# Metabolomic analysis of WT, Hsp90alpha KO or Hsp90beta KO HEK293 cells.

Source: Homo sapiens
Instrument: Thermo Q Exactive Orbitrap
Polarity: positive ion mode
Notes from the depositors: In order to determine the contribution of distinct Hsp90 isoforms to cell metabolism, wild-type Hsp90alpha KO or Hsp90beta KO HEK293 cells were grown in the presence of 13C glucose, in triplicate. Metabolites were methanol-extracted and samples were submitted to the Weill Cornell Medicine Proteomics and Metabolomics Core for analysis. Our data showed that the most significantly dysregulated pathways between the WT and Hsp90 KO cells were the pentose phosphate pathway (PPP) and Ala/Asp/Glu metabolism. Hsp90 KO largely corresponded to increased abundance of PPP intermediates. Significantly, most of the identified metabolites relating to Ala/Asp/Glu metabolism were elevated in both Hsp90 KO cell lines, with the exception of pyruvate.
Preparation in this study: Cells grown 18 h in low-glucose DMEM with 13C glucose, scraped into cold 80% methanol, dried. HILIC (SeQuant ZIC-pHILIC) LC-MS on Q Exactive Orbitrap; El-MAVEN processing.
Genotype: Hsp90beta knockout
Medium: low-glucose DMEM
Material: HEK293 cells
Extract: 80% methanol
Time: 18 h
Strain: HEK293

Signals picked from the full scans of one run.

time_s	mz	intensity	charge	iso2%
780	437.133	4.3e4	-	-
780	327.957	3.5e4	-	-
781	440.143	7.4e4	-	-
781	459.171	5.5e4	-	-
781	311.074	5.1e4	-	-
783	185.128	5.0e4	-	-
783	360.140	4.9e4	-	-
783	343.040	3.7e4	-	-
783	481.154	3.0e4	-	-
784	171.005	5.7e4	-	-
784	346.124	2.9e4	-	-
785	309.165	1.2e5	1	-
785	370.253	6.0e4	-	-
785	315.185	4.8e4	-	-
785	395.123	3.7e4	-	-
785	551.968	2.8e4	-	-
786	408.106	6.3e4	-	-
786	359.139	5.2e4	-	-
788	535.003	1.2e5	-	-
788	303.047	1.2e5	-	-
788	693.011	5.9e4	-	-
788	747.906	4.1e4	-	-
788	532.996	3.6e4	-	-
788	595.064	3.3e4	-	-
788	600.081	2.8e4	-	-
788	89.060	2.6e4	-	-
788	839.879	2.6e4	-	-
789	369.249	3.5e5	-	-
789	369.082	1.8e5	-	-
789	703.956	7.5e4	-	-
789	741.903	6.1e4	-	-
789	730.942	6.0e4	1	-
789	321.058	6.0e4	-	-
789	152.057	5.5e4	-	-
789	823.902	5.5e4	-	-
789	329.159	3.7e4	-	-
789	728.934	2.6e4	-	-
790	605.979	2.6e5	-	-
790	364.065	2.6e5	1	19
790	725.925	2.2e5	1	-
